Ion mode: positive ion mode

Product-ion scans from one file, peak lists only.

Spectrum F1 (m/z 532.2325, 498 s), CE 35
{"mz": [165.054, 182.081, 269.113, 286.103, 304.113, 397.208, 422.197, 422.699, 423.199, 431.203, 431.704, 433.170, 451.182, 484.239, 485.242, 489.148, 509.229, 514.221, 514.723, 515.224, 523.227, 523.729], "intensity": [5, 18, 30, 22, 4, 12, 45, 21, 5, 15, 6, 20, 9, 32, 7, 7, 5, 100, 50, 11, 48, 11]}

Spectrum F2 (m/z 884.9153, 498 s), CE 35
{"mz": [404.211, 505.259, 506.262, 581.254, 599.265, 604.328, 617.276, 705.381, 705.849, 706.385, 755.871, 756.373, 756.874, 820.393, 842.352, 852.445, 860.363, 866.904, 867.401, 867.900, 875.909, 876.410], "intensity": [17, 55, 10, 11, 30, 18, 11, 44, 18, 11, 100, 68, 19, 11, 18, 15, 18, 54, 74, 40, 87, 39]}

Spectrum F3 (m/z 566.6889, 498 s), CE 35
{"mz": [381.212, 381.880, 390.878, 480.243, 480.745, 520.259, 521.526, 528.769, 529.271, 545.680, 545.880, 546.081, 553.536, 554.605, 556.080, 556.281, 556.480, 556.680, 559.484, 559.681, 559.883, 560.081], "intensity": [60, 13, 15, 56, 33, 15, 13, 100, 50, 16, 15, 25, 4, 14, 16, 31, 29, 5, 26, 40, 47, 16]}

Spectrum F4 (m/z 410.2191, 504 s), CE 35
{"mz": [133.060, 228.134, 229.118, 246.144, 320.792, 321.866, 366.202, 369.196, 387.207, 389.208, 389.874, 392.815, 393.193, 395.212, 398.869, 399.202, 400.741], "intensity": [71, 8, 42, 30, 4, 6, 7, 19, 33, 17, 5, 41, 6, 12, 100, 55, 4]}

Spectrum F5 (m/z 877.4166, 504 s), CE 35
{"mz": [333.165, 593.303, 608.314, 664.340, 702.329, 723.341, 724.343, 761.854, 762.356, 770.859, 771.361, 771.862, 793.383, 820.393, 851.389, 859.406, 859.899, 860.398, 860.896, 868.410, 868.906, 869.405], "intensity": [10, 12, 9, 21, 12, 31, 8, 37, 27, 100, 68, 16, 12, 10, 10, 18, 57, 55, 9, 41, 38, 9]}

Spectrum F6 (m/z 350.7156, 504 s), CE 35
{"mz": [171.113, 269.173, 278.178, 286.692, 341.710, 342.212, 342.713], "intensity": [6, 4, 71, 6, 100, 30, 5]}

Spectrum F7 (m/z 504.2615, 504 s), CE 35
{"mz": [241.082, 258.108, 259.092, 276.119, 365.680, 366.181, 375.219, 399.219, 408.224, 408.725, 413.216, 422.222, 422.723, 430.735, 431.236, 439.740, 486.743, 487.244, 490.277, 495.256, 495.748, 496.250], "intensity": [15, 38, 32, 20, 66, 24, 16, 14, 98, 46, 16, 100, 52, 64, 37, 17, 39, 22, 52, 18, 79, 32]}

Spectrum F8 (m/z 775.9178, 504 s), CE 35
{"mz": [398.203, 511.287, 568.314, 631.851, 636.844, 637.344, 645.849, 646.349, 646.849, 654.854, 701.364, 701.865, 710.370, 710.871, 719.375, 719.876, 757.907, 758.404, 758.903, 766.912, 767.413, 767.913], "intensity": [26, 10, 9, 12, 29, 23, 72, 44, 12, 9, 36, 28, 63, 40, 23, 17, 13, 21, 10, 100, 59, 13]}

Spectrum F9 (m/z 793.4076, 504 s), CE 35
{"mz": [239.114, 350.182, 352.198, 423.235, 572.362, 582.293, 582.795, 617.812, 618.313, 674.354, 674.855, 701.404, 702.407, 742.883, 743.384, 763.390, 771.394, 771.895, 772.397, 784.402, 784.902, 785.402], "intensity": [21, 24, 62, 42, 30, 36, 20, 41, 23, 46, 29, 100, 31, 18, 14, 21, 90, 63, 22, 67, 54, 14]}

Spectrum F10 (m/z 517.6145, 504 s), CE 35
{"mz": [197.128, 225.123, 243.134, 258.108, 353.182, 430.902, 431.233, 436.905, 437.239, 460.757, 462.274, 467.912, 468.246, 473.916, 474.250, 482.224, 496.275, 500.482, 505.607, 505.938, 506.271, 506.604], "intensity": [19, 13, 29, 12, 54, 13, 19, 19, 10, 12, 12, 89, 57, 58, 36, 13, 12, 14, 60, 100, 59, 22]}

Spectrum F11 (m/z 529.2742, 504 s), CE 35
{"mz": [195.088, 221.103, 222.087, 239.114, 240.118, 286.685, 334.187, 350.182, 351.206, 351.707, 352.198, 353.201, 364.214, 423.235, 495.591, 495.926, 496.260, 508.923, 511.591, 511.926, 512.260, 514.598], "intensity": [29, 8, 12, 100, 10, 13, 11, 9, 27, 8, 69, 12, 9, 25, 62, 51, 20, 10, 39, 31, 16, 11]}

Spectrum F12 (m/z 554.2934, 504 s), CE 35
{"mz": [199.180, 209.140, 216.098, 217.082, 227.175, 234.108, 235.112, 237.135, 333.177, 334.151, 352.161, 423.198, 432.203, 441.209, 441.710, 462.219, 532.324, 536.283, 536.774, 537.280, 545.288, 545.784], "intensity": [18, 17, 7, 15, 17, 100, 7, 50, 15, 14, 23, 48, 7, 44, 16, 7, 8, 33, 9, 10, 31, 21]}

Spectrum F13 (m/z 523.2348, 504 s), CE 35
{"mz": [277.118, 435.710, 449.708, 450.203, 450.703, 458.713, 459.214, 459.716, 500.232, 504.506, 505.225, 505.717, 506.219, 514.229, 514.726, 515.225], "intensity": [4, 4, 28, 25, 11, 100, 46, 10, 4, 5, 5, 8, 4, 57, 43, 15]}

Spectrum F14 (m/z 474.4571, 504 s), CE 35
{"mz": [189.086, 217.081, 253.134, 315.165, 333.176, 404.213, 405.216, 448.519, 454.522, 454.857, 455.191, 456.191, 457.850, 458.184, 458.696, 458.946, 459.197, 463.854, 464.188, 465.198, 465.452, 465.698], "intensity": [18, 28, 59, 17, 22, 88, 14, 18, 100, 61, 29, 15, 46, 30, 58, 45, 19, 33, 26, 67, 33, 41]}

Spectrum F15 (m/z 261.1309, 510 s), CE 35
{"mz": [219.898, 237.908, 242.150, 243.102, 243.136, 243.211, 243.884, 255.919], "intensity": [64, 100, 4, 7, 4, 15, 4, 10]}

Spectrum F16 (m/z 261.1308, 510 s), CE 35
{"mz": [85.029, 99.081, 135.003, 201.112, 202.115, 215.117, 216.100, 217.104, 219.966, 220.012, 233.165, 237.908, 237.936, 238.945, 243.061, 243.101, 243.174, 243.210, 244.133, 255.919, 256.956, 261.130], "intensity": [65, 6, 12, 100, 12, 5, 13, 10, 8, 6, 13, 77, 5, 7, 7, 22, 6, 20, 6, 56, 6, 6]}

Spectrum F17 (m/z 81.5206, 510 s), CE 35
{"mz": [56.965, 70.013, 79.018], "intensity": [24, 26, 100]}

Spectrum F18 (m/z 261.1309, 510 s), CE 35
{"mz": [219.898, 237.869, 237.908, 243.211, 243.884, 243.922, 255.881, 255.919], "intensity": [67, 16, 100, 8, 22, 5, 5, 8]}

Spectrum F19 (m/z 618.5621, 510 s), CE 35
{"mz": [341.163, 341.665, 349.677, 350.178, 392.221, 392.723, 393.224, 397.705, 406.219, 406.720, 554.272, 554.607, 554.942, 592.552, 600.608, 601.294], "intensity": [25, 8, 26, 9, 100, 39, 9, 8, 52, 20, 13, 10, 5, 7, 5, 10]}

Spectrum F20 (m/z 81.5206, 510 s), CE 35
{"mz": [56.965, 67.510, 70.013, 76.515, 79.018], "intensity": [100, 18, 12, 59, 49]}

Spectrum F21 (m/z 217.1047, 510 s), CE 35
{"mz": [84.081, 126.091, 133.101, 147.117, 155.070, 161.132, 170.096, 170.117, 172.097, 173.081, 176.070, 176.972, 189.102, 190.086, 190.107, 198.058, 198.113, 199.116, 200.070, 200.092, 200.107, 200.128], "intensity": [10, 28, 9, 9, 14, 8, 12, 39, 7, 6, 7, 10, 9, 11, 7, 6, 100, 11, 11, 28, 7, 52]}

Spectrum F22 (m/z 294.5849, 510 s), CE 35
{"mz": [131.081, 202.118, 204.065, 221.068, 222.076, 236.063, 245.069, 270.839, 271.847, 286.070], "intensity": [15, 11, 6, 5, 35, 4, 100, 5, 4, 7]}

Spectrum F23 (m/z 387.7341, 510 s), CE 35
{"mz": [306.192, 306.693, 315.197, 315.698, 323.710, 369.723, 370.225, 378.729, 379.230, 379.731], "intensity": [17, 6, 82, 25, 5, 12, 5, 100, 34, 6]}

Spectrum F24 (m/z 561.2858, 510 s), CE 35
{"mz": [269.165, 278.169, 292.168, 422.240, 434.203, 438.706, 451.230, 530.773, 535.024, 535.276, 535.526, 547.777, 548.030, 548.602, 552.280, 552.531, 552.781, 553.032, 553.281], "intensity": [6, 6, 5, 7, 6, 5, 6, 4, 12, 9, 7, 5, 5, 5, 92, 100, 65, 18, 6]}

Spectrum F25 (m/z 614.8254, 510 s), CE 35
{"mz": [246.143, 319.138, 374.203, 483.742, 492.255, 492.757, 531.774, 534.800, 535.302, 539.794, 540.285, 540.787, 548.798, 549.299, 549.801, 557.803, 597.306, 597.800, 598.300, 605.819, 606.311, 606.813], "intensity": [6, 14, 7, 10, 52, 24, 5, 16, 9, 8, 22, 10, 100, 46, 8, 6, 10, 14, 10, 10, 97, 43]}

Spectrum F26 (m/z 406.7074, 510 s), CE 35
{"mz": [153.102, 154.086, 172.097, 249.118, 333.678, 334.171, 334.671, 337.107, 342.202, 342.684, 343.185, 343.687, 355.117, 369.689, 380.149, 389.179, 397.702, 398.203], "intensity": [4, 9, 5, 14, 39, 14, 6, 8, 17, 100, 32, 6, 5, 5, 12, 6, 12, 4]}

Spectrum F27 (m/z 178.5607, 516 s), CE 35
{"mz": [137.964, 150.091, 155.975, 158.047, 161.071, 167.053, 176.058], "intensity": [7, 5, 27, 6, 11, 100, 94]}

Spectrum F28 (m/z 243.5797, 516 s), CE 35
{"mz": [179.092, 195.087, 197.103, 201.043, 201.865, 201.956, 202.895, 203.023, 214.061, 219.875, 219.966, 220.906, 220.977, 221.033, 223.066, 225.099, 225.123, 225.912, 226.107, 232.072, 235.076, 241.077], "intensity": [16, 35, 68, 14, 51, 20, 38, 20, 35, 22, 70, 43, 19, 22, 27, 15, 21, 22, 19, 100, 31, 21]}

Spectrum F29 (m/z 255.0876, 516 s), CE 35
{"mz": [214.061, 214.917, 223.066, 226.086, 231.898, 232.071, 232.928, 235.076, 237.221, 239.149, 244.081, 250.938, 253.086, 255.088], "intensity": [5, 17, 5, 11, 8, 5, 18, 7, 6, 22, 100, 6, 6, 10]}

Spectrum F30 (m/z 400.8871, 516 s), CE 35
{"mz": [132.102, 247.129, 357.188, 365.320, 379.883, 380.217, 382.318, 383.330, 385.886, 386.220, 388.880, 389.214], "intensity": [38, 65, 31, 22, 100, 35, 5, 57, 29, 6, 17, 5]}

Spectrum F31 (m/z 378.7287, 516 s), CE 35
{"mz": [154.086, 171.113, 172.097, 297.186, 306.192, 306.693, 307.195, 314.705, 315.196, 315.698, 360.718, 369.723, 370.225, 370.726], "intensity": [4, 9, 8, 4, 94, 30, 4, 5, 18, 5, 5, 100, 35, 5]}

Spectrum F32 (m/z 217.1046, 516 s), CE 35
{"mz": [80.948, 84.081, 84.960, 126.091, 155.070, 170.117, 174.021, 176.972, 189.102, 190.085, 193.990, 194.974, 194.996, 198.112, 199.018, 199.096, 199.116, 200.070, 200.092, 200.128, 208.014, 212.984], "intensity": [22, 6, 6, 38, 9, 5, 13, 22, 5, 5, 6, 45, 5, 100, 8, 5, 15, 5, 8, 61, 6, 16]}

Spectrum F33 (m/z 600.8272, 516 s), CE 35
{"mz": [217.082, 247.129, 345.177, 358.161, 398.203, 411.224, 416.214, 427.242, 468.761, 477.766, 478.268, 484.277, 492.790, 493.291, 535.280, 535.781, 536.282, 544.283, 544.308, 544.786, 577.824, 591.822], "intensity": [6, 8, 7, 6, 9, 5, 30, 9, 8, 24, 13, 6, 44, 22, 100, 53, 12, 6, 17, 10, 6, 9]}

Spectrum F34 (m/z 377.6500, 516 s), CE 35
{"mz": [318.130], "intensity": [100]}

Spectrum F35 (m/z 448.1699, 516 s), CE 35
{"mz": [166.053, 207.113, 235.108, 276.101, 329.116, 330.120, 371.216, 382.143, 386.138, 387.141, 404.106, 407.659, 416.170, 416.672, 417.171, 429.203, 430.652, 431.151, 431.219, 439.164, 439.657, 440.159], "intensity": [92, 12, 9, 12, 41, 5, 7, 29, 96, 16, 6, 6, 40, 20, 7, 12, 12, 7, 16, 45, 100, 29]}

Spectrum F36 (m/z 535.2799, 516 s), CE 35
{"mz": [189.087, 217.082, 345.177, 398.203, 411.224, 413.245, 413.746, 416.214, 418.729, 427.242, 427.744, 470.759, 477.766, 512.276, 517.270, 517.769, 521.282, 521.784, 526.250, 526.278, 526.775, 527.249], "intensity": [20, 29, 16, 20, 19, 35, 14, 57, 23, 100, 43, 17, 17, 17, 23, 16, 30, 16, 48, 30, 28, 14]}

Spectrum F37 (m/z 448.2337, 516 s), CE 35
{"mz": [230.077, 247.104, 326.135, 343.161, 403.888, 404.220, 404.879, 427.885, 428.225, 430.879, 431.208, 436.884, 437.217], "intensity": [13, 6, 6, 15, 18, 17, 6, 5, 4, 8, 12, 100, 55]}

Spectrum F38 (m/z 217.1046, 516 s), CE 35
{"mz": [72.045, 80.948, 126.091, 133.101, 147.117, 155.070, 161.132, 170.117, 173.081, 174.021, 176.972, 180.138, 182.027, 189.102, 194.974, 198.113, 198.149, 199.086, 199.116, 199.152, 200.092, 200.128], "intensity": [17, 8, 23, 6, 6, 9, 8, 11, 5, 7, 34, 6, 8, 6, 26, 66, 100, 6, 7, 9, 11, 54]}

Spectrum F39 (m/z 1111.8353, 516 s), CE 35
{"mz": [926.940, 953.949, 954.116, 960.786, 960.954, 987.630, 987.796, 987.963, 988.130, 988.296, 988.463, 1014.639, 1014.806, 1014.972, 1015.138, 1015.304, 1015.471, 1063.155, 1063.322, 1063.488, 1063.655, 1063.821], "intensity": [21, 25, 23, 23, 23, 47, 76, 78, 59, 45, 23, 55, 94, 100, 86, 61, 36, 24, 46, 53, 43, 34]}

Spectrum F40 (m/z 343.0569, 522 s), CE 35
{"mz": [194.080, 195.083, 301.986, 302.820, 319.822, 319.997, 320.830, 320.999, 321.031, 324.831, 325.047, 337.833, 338.840, 343.057], "intensity": [6, 1, 1, 1, 1, 27, 3, 2, 2, 2, 11, 2, 1, 100]}

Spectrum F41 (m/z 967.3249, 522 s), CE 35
{"mz": [453.122, 470.149, 520.164, 585.176, 586.179, 634.208, 682.192, 700.203, 763.250, 892.293, 949.314, 950.305], "intensity": [5, 50, 4, 100, 10, 8, 7, 26, 10, 15, 14, 6]}

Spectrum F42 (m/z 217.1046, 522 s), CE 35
{"mz": [80.947, 155.070, 176.972, 190.003, 194.982, 198.112, 199.988, 200.128, 208.014], "intensity": [7, 4, 100, 10, 19, 10, 16, 5, 21]}

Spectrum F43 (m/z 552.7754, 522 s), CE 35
{"mz": [201.122, 231.169, 374.198, 423.695, 424.197, 429.714, 437.693, 438.194, 438.723, 473.230, 473.731, 482.272, 487.227, 487.728, 488.230, 495.219, 495.261, 495.763, 496.232, 543.769, 544.265, 544.763], "intensity": [6, 4, 9, 16, 7, 8, 85, 36, 7, 37, 16, 10, 100, 37, 8, 9, 13, 5, 11, 24, 23, 8]}

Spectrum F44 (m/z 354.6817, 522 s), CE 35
{"mz": [118.086, 141.066, 159.076, 187.071, 188.075, 246.181, 276.171, 309.279, 316.114, 331.679, 336.671, 345.676, 346.178], "intensity": [13, 45, 31, 100, 6, 10, 5, 6, 21, 5, 10, 50, 13]}

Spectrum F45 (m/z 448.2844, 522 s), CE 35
{"mz": [154.086, 171.113, 172.097, 290.694, 354.226, 354.728, 375.747, 376.249, 384.260, 417.757, 439.279, 439.780, 440.282], "intensity": [4, 14, 6, 6, 19, 7, 12, 5, 7, 8, 100, 39, 7]}

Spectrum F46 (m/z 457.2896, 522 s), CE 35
{"mz": [171.113, 363.231, 371.745, 384.752, 426.763, 427.264, 448.284, 448.785, 449.286], "intensity": [7, 10, 5, 5, 14, 5, 100, 42, 9]}

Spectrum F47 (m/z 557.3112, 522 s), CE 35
{"mz": [240.134, 247.129, 439.266, 482.758, 483.260, 491.764, 492.265, 539.301, 548.306, 548.807, 549.308], "intensity": [4, 5, 5, 22, 12, 12, 6, 5, 100, 51, 11]}

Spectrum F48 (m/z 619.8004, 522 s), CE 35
{"mz": [446.216, 496.739, 497.241, 505.745, 506.245, 511.763, 512.264, 545.248, 545.747, 554.253, 554.754, 555.255, 563.258, 563.759, 564.260, 610.794, 611.296], "intensity": [6, 14, 7, 9, 5, 13, 5, 7, 5, 100, 47, 10, 48, 24, 5, 20, 10]}

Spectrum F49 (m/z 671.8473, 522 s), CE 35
{"mz": [319.140, 355.118, 360.188, 488.246, 492.256, 548.799, 549.301, 597.307, 597.807, 601.331, 605.820, 606.320, 606.820, 614.826, 646.311, 654.329, 654.822, 655.323, 655.823, 662.841, 663.334, 663.835], "intensity": [11, 55, 11, 14, 13, 23, 11, 17, 9, 9, 56, 36, 11, 10, 8, 8, 54, 32, 8, 11, 100, 27]}

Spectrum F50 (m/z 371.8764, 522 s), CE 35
{"mz": [132.102, 133.086, 177.112, 196.060, 247.129, 283.175, 327.201, 328.177, 342.963, 344.868, 350.872, 351.206, 354.166, 355.070, 355.195, 356.070, 356.876, 358.160, 359.869, 360.203, 360.724, 361.224], "intensity": [100, 25, 19, 52, 62, 13, 25, 11, 12, 21, 64, 14, 43, 39, 23, 20, 32, 10, 49, 27, 55, 19]}

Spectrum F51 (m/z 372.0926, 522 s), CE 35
{"mz": [121.029, 196.060, 197.064, 344.005], "intensity": [12, 100, 6, 7]}

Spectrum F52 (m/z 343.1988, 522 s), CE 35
{"mz": [202.107, 209.164, 243.146, 284.185, 319.996, 327.201], "intensity": [23, 5, 100, 4, 5, 4]}

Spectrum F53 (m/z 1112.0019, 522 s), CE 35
{"mz": [953.947, 954.115, 960.785, 960.952, 987.628, 987.795, 987.961, 988.127, 988.294, 988.461, 1014.638, 1014.804, 1014.970, 1015.136, 1015.302, 1015.469, 1063.153, 1063.320, 1063.486, 1063.653, 1063.819, 1063.986], "intensity": [22, 22, 21, 23, 40, 65, 70, 56, 37, 24, 50, 82, 100, 82, 54, 32, 19, 36, 48, 42, 29, 20]}

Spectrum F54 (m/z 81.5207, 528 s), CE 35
{"mz": [56.965, 61.007, 70.013, 79.018], "intensity": [18, 5, 31, 100]}

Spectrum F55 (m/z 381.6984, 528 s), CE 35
{"mz": [359.703, 360.204, 360.706], "intensity": [100, 34, 5]}

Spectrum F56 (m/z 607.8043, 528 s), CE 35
{"mz": [354.165, 482.728, 483.229, 491.733, 492.234, 510.267, 525.272, 528.277, 534.277, 534.778, 539.269, 539.768, 540.268, 548.275, 548.776, 549.277, 589.793, 590.293, 598.799, 599.299], "intensity": [5, 20, 9, 19, 9, 13, 7, 13, 21, 11, 18, 11, 4, 100, 45, 9, 13, 9, 10, 4]}

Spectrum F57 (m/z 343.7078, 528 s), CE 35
{"mz": [229.155, 255.158, 311.700, 312.201, 325.697, 326.199, 334.702, 335.204], "intensity": [25, 5, 26, 8, 36, 12, 100, 30]}

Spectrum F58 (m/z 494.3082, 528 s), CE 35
{"mz": [171.113, 342.202, 385.245, 400.250, 400.751, 421.771, 433.266, 463.782, 464.283, 476.304, 485.303, 485.803, 486.304], "intensity": [7, 10, 5, 15, 6, 8, 8, 15, 7, 6, 100, 51, 11]}

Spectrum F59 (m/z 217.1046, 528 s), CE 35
{"mz": [80.948, 126.091, 133.101, 135.003, 147.117, 155.070, 159.092, 161.132, 170.096, 170.117, 172.133, 173.080, 176.972, 189.102, 189.127, 194.974, 198.112, 199.115, 199.145, 199.988, 200.092, 200.128], "intensity": [10, 40, 10, 9, 9, 14, 9, 10, 24, 15, 9, 8, 47, 9, 68, 39, 100, 11, 10, 8, 16, 73]}

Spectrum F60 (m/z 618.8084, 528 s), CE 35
{"mz": [341.655, 342.157, 350.168, 350.670, 392.713, 393.215, 393.716, 398.198, 406.711, 407.212, 502.724, 554.273, 554.328, 554.606, 554.941, 592.547, 592.797, 600.608, 602.279, 609.790, 610.288], "intensity": [21, 7, 24, 7, 100, 39, 7, 6, 41, 15, 6, 15, 5, 11, 4, 5, 4, 5, 7, 16, 9]}

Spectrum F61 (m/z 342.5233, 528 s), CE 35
{"mz": [153.102, 154.086, 155.090, 171.113, 172.097, 189.123, 197.128, 215.139, 263.160, 279.819, 282.905, 283.263, 284.266, 293.861, 294.165, 294.834, 322.172, 324.192, 325.194, 330.849, 332.704, 336.854], "intensity": [6, 78, 6, 23, 56, 10, 5, 19, 12, 12, 4, 42, 8, 5, 100, 11, 15, 27, 5, 5, 5, 13]}

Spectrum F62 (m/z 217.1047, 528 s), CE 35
{"mz": [84.081, 126.091, 147.117, 155.070, 170.096, 170.117, 173.081, 175.086, 176.070, 176.972, 188.107, 189.102, 190.086, 193.880, 194.941, 198.091, 198.113, 199.087, 200.070, 200.092, 200.107, 200.128], "intensity": [11, 22, 10, 20, 15, 24, 10, 11, 11, 86, 11, 16, 17, 11, 14, 12, 100, 15, 12, 34, 11, 57]}

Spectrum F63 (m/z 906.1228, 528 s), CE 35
{"mz": [274.090, 292.100, 366.137, 657.233, 837.898, 838.065, 838.234, 838.400, 838.567, 841.384, 864.394, 864.677, 868.910, 869.077, 871.585, 871.747, 871.913, 872.078, 872.245, 872.410, 872.576, 872.741], "intensity": [12, 6, 5, 7, 12, 13, 9, 10, 6, 7, 6, 6, 6, 5, 25, 77, 100, 99, 84, 47, 24, 10]}
